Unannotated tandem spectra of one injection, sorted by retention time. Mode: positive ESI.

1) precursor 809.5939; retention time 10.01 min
[81.0336,6]
[87.0451,100]
[117.0925,7]
[145.0859,7]
[157.1264,7]
[175.1368,6]
[200.1235,13]
[203.1314,36]
[204.1361,7]
[233.1797,9]
[258.1660,7]
[261.1737,14]
[319.2116,9]
[341.1957,4]
[417.2562,5]
[457.2807,5]
[475.2910,6]
[649.4149,6]
[727.4910,4]
[766.5142,4]
[791.5375,4]
[806.5303,6]
[807.5089,4]

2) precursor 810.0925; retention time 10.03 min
[81.0322,4]
[87.0454,100]
[88.0499,4]
[99.0819,8]
[115.0762,4]
[117.0920,15]
[145.0899,8]
[157.1258,8]
[175.1388,9]
[200.1247,11]
[203.1313,34]
[204.1356,5]
[229.1506,11]
[233.1792,9]
[258.1664,5]
[261.1737,12]
[291.2176,6]
[319.2185,9]
[341.2005,5]
[371.2429,5]
[417.2547,10]
[457.2827,4]
[515.3289,4]
[533.3378,6]
[591.3810,6]
[649.4042,4]
[806.5500,5]
[807.5398,4]
[808.5510,4]
[810.0942,4]

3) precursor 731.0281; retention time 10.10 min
[87.0438,17]
[99.0841,17]
[115.0794,12]
[157.1254,61]
[158.9647,9]
[226.9561,21]
[273.2044,8]
[698.4709,8]
[705.4831,9]
[727.4852,74]
[727.9878,100]
[728.4913,40]
[728.9556,10]
[728.9998,16]
[729.4833,16]

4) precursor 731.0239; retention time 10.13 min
[81.0337,15]
[87.0472,11]
[99.0822,29]
[115.0810,11]
[157.1239,34]
[158.9667,17]
[177.1208,17]
[226.9535,23]
[710.5038,11]
[711.0030,13]
[727.4852,65]
[727.9831,100]
[728.4835,50]
[728.9861,43]
[729.4913,14]

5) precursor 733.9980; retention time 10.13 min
[87.0459,6]
[90.9778,4]
[99.0826,5]
[115.0763,8]
[117.0921,6]
[157.1221,15]
[158.1270,8]
[158.9662,6]
[215.1687,7]
[226.9555,14]
[252.8824,4]
[734.0034,100]

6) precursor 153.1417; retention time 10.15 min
[96.0832,10]
[111.0948,4]
[125.1103,9]
[153.1416,100]

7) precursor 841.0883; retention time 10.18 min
[81.0313,10]
[87.0459,100]
[88.0498,5]
[99.0827,8]
[117.0942,23]
[145.0894,17]
[158.9673,7]
[175.1360,16]
[200.1258,21]
[203.1305,37]
[204.1355,9]
[226.9566,18]
[229.1468,7]
[233.1785,14]
[258.1686,8]
[261.1764,15]
[294.9436,6]
[319.2145,10]
[359.2038,8]
[399.2405,7]
[417.2575,9]
[475.3011,5]
[708.4730,6]
[757.0084,6]
[765.5047,6]
[783.2094,10]
[820.5483,9]
[821.0548,7]
[823.5546,8]
[837.5745,6]
[841.0856,14]

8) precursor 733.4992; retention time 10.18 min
[87.0450,11]
[115.0755,5]
[157.1250,20]
[158.9658,5]
[206.1418,5]
[226.9553,23]
[429.2955,5]
[733.5029,100]

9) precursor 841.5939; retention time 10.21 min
[81.0326,3]
[87.0457,100]
[88.0497,6]
[99.0824,10]
[117.0927,6]
[145.0853,10]
[157.1242,5]
[175.1367,9]
[200.1260,14]
[203.1314,41]
[204.1351,6]
[226.9536,10]
[229.1490,4]
[233.1806,7]
[258.1665,6]
[261.1745,14]
[291.2214,5]
[319.2166,9]
[341.2037,8]
[362.9318,4]
[399.2475,3]
[417.2549,4]
[475.2924,6]
[533.3382,4]
[589.3670,4]
[649.4125,6]
[765.4974,3]
[820.5712,4]
[823.5427,6]
[841.5947,8]

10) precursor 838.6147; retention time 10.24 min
[81.0318,5]
[87.0458,100]
[99.0817,11]
[117.0930,18]
[145.0880,20]
[158.9680,5]
[175.1363,14]
[200.1261,13]
[203.1308,43]
[204.1355,4]
[216.9260,4]
[226.9556,11]
[229.1455,17]
[233.1778,9]
[261.1729,24]
[319.2126,4]
[341.2010,10]
[359.2153,9]
[399.2419,4]
[417.2489,11]
[457.2719,4]
[475.3020,6]
[533.3373,9]
[588.7719,5]
[591.3771,4]
[649.4205,8]
[707.4703,6]
[823.5355,5]

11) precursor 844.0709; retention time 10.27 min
[87.0455,21]
[115.0759,1]
[117.0926,3]
[145.0882,5]
[157.1265,2]
[200.1257,4]
[201.1258,1]
[203.1330,11]
[216.9269,2]
[226.9559,3]
[258.1660,1]
[261.1741,4]
[319.2151,2]
[341.2014,2]
[399.2448,3]
[417.2527,2]
[457.2742,2]
[475.2921,3]
[591.3839,1]
[649.3954,1]
[689.4504,1]
[707.4536,2]
[765.5249,1]
[821.5522,1]
[841.1000,2]
[841.2502,2]
[841.5985,5]
[842.0920,2]
[844.0719,100]

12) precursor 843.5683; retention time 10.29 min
[81.0342,3]
[87.0456,27]
[99.0802,3]
[145.0881,4]
[157.1251,2]
[200.1270,7]
[203.1318,10]
[204.1398,2]
[226.9553,3]
[229.1464,4]
[261.1732,3]
[319.2256,2]
[341.1942,2]
[417.2505,4]
[475.2928,3]
[840.9142,3]
[841.0897,5]
[841.2311,4]
[841.5764,4]
[841.8975,3]
[843.5670,100]

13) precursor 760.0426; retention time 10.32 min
[81.0304,9]
[99.0806,13]
[117.0926,13]
[157.1237,32]
[158.1274,8]
[158.9676,10]
[177.1199,8]
[215.1703,15]
[226.9556,21]
[739.5212,10]
[756.4999,72]
[757.0044,100]
[757.5076,67]
[758.0092,16]
[758.5140,9]

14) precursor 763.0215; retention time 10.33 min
[87.0465,3]
[117.0884,4]
[157.1247,14]
[175.1364,3]
[203.1271,3]
[206.1391,5]
[215.1686,3]
[216.9275,7]
[218.9299,4]
[226.9547,14]
[429.2884,5]
[727.4869,6]
[739.5297,4]
[763.0233,100]

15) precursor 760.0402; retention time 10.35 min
[90.9770,13]
[99.0831,20]
[117.0920,17]
[157.1251,49]
[158.9674,12]
[175.1351,19]
[216.9279,18]
[226.9560,28]
[233.1771,13]
[429.2864,9]
[727.4984,8]
[727.9859,8]
[739.5156,11]
[756.5023,68]
[757.0061,100]
[757.5081,56]
[758.0144,15]
[758.5136,11]

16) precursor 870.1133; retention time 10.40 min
[87.0455,100]
[99.0823,9]
[117.0929,14]
[145.0891,14]
[157.1255,10]
[175.1345,10]
[200.1259,23]
[203.1306,42]
[226.9577,24]
[229.1433,6]
[233.1770,7]
[258.1662,10]
[261.1754,12]
[287.1912,9]
[341.2001,6]
[359.2056,5]
[399.2458,5]
[417.2509,8]
[533.3414,6]
[707.4695,7]
[765.5073,5]
[785.5269,4]
[866.6136,4]
[867.6304,8]
[870.1146,17]

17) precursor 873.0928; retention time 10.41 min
[87.0453,19]
[117.0926,3]
[145.0908,2]
[200.1236,4]
[203.1305,10]
[216.9245,1]
[226.9561,4]
[229.1481,2]
[258.1659,3]
[261.1738,5]
[309.2848,2]
[319.2168,2]
[341.1954,1]
[359.2097,2]
[399.2496,1]
[417.2541,1]
[475.2971,2]
[591.3903,1]
[823.5507,2]
[849.6190,1]
[850.0760,1]
[850.5871,1]
[870.1119,4]
[870.6047,5]
[871.1221,3]
[873.0916,100]

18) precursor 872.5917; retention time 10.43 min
[81.0321,3]
[87.0456,21]
[115.0762,1]
[117.0923,2]
[145.0881,3]
[157.1278,2]
[200.1246,5]
[203.1320,9]
[216.9272,1]
[226.9553,4]
[229.1479,3]
[233.1743,2]
[258.1720,1]
[261.1733,5]
[262.1710,1]
[319.2177,2]
[341.1945,2]
[359.2059,2]
[417.2511,2]
[573.3682,1]
[649.4279,1]
[708.4749,1]
[765.5202,1]
[823.5272,1]
[844.0655,1]
[850.5917,1]
[870.1140,6]
[870.6166,7]
[872.5921,100]

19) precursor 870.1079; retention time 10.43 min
[81.0322,6]
[87.0457,100]
[88.0499,6]
[99.0795,5]
[115.0776,6]
[117.0919,17]
[145.0881,12]
[175.1353,9]
[200.1230,17]
[203.1314,49]
[204.1367,11]
[206.1418,4]
[226.9552,14]
[229.1465,11]
[233.1762,9]
[258.1656,7]
[261.1761,15]
[262.1777,4]
[291.2238,4]
[319.2188,12]
[320.2245,7]
[341.1976,5]
[359.2079,7]
[399.2467,4]
[417.2472,8]
[430.9203,5]
[475.2929,9]
[533.3312,4]
[573.3699,6]
[591.3811,5]
[707.4694,4]
[765.5091,9]
[786.0274,7]
[870.1194,19]

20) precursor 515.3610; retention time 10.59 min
[158.9674,16]
[184.8909,14]
[226.9492,6]
[262.8720,7]
[283.2673,5]
[469.3202,10]
[515.3603,100]

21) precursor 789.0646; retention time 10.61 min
[87.0448,10]
[117.0902,9]
[157.1253,25]
[158.9670,14]
[175.1375,8]
[215.1713,10]
[216.9282,24]
[226.9574,35]
[785.5280,71]
[786.0267,100]
[786.5265,76]
[787.0297,17]
[789.0551,8]

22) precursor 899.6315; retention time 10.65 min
[81.0316,7]
[87.0457,100]
[88.0494,7]
[101.0961,6]
[117.0950,10]
[145.0897,21]
[158.9675,5]
[175.1352,17]
[200.1272,22]
[203.1320,30]
[216.9303,5]
[226.9548,15]
[229.1471,16]
[233.1762,5]
[255.1626,5]
[261.1728,14]
[283.2655,8]
[309.2824,28]
[341.1989,9]
[417.2486,10]
[429.2953,7]
[457.2842,5]
[475.2920,8]
[649.4121,6]
[815.0558,7]
[878.6324,7]
[881.5922,6]
[896.9670,9]
[897.3005,11]
[897.6363,14]
[899.6332,24]

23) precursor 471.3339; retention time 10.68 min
[184.8902,5]
[471.3361,100]

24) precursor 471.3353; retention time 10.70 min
[135.0053,6]
[471.3368,100]

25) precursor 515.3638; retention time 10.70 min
[90.9789,7]
[158.9675,11]
[184.8974,6]
[226.9543,7]
[469.3241,7]
[515.3604,100]

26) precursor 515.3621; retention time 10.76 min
[90.9765,7]
[107.9696,6]
[158.9670,9]
[175.0362,5]
[176.0707,5]
[226.9548,5]
[469.3156,6]
[513.4276,5]
[515.3613,100]

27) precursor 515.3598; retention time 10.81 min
[90.9785,8]
[107.9692,8]
[158.9664,16]
[184.8908,5]
[226.9550,7]
[243.9426,5]
[469.3134,7]
[515.3583,100]

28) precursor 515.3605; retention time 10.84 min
[90.9785,4]
[107.9695,4]
[158.9671,13]
[184.8896,5]
[226.9549,9]
[243.9425,6]
[469.3264,4]
[513.3521,4]
[513.3927,3]
[515.3623,100]

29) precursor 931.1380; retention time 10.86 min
[87.0449,25]
[145.0878,4]
[200.1227,2]
[203.1327,8]
[216.9234,3]
[226.9559,4]
[229.1453,3]
[258.1655,2]
[261.1715,3]
[265.2572,4]
[283.2670,4]
[309.2831,27]
[310.2868,5]
[341.1970,2]
[352.9044,2]
[359.2088,2]
[417.2433,2]
[765.5069,2]
[882.5867,2]
[902.1284,2]
[905.9779,3]
[928.1478,5]
[928.3097,2]
[928.6536,5]
[928.9874,20]
[929.1573,5]
[929.2369,2]
[929.3218,18]
[931.1367,100]

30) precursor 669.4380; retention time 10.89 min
[87.0440,12]
[90.9777,13]
[158.9666,35]
[163.0006,6]
[216.9255,8]
[226.9535,51]
[227.9563,7]
[294.9439,5]
[352.8417,5]
[646.4372,5]
[648.1275,6]
[648.4530,10]
[666.7892,10]
[667.1113,8]
[669.4421,100]

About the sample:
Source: Mus musculus
Instrument: maXis
Preparation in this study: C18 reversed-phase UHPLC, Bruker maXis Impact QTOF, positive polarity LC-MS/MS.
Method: C18 reversed-phase UHPLC, positive mode, maXis Impact
Project: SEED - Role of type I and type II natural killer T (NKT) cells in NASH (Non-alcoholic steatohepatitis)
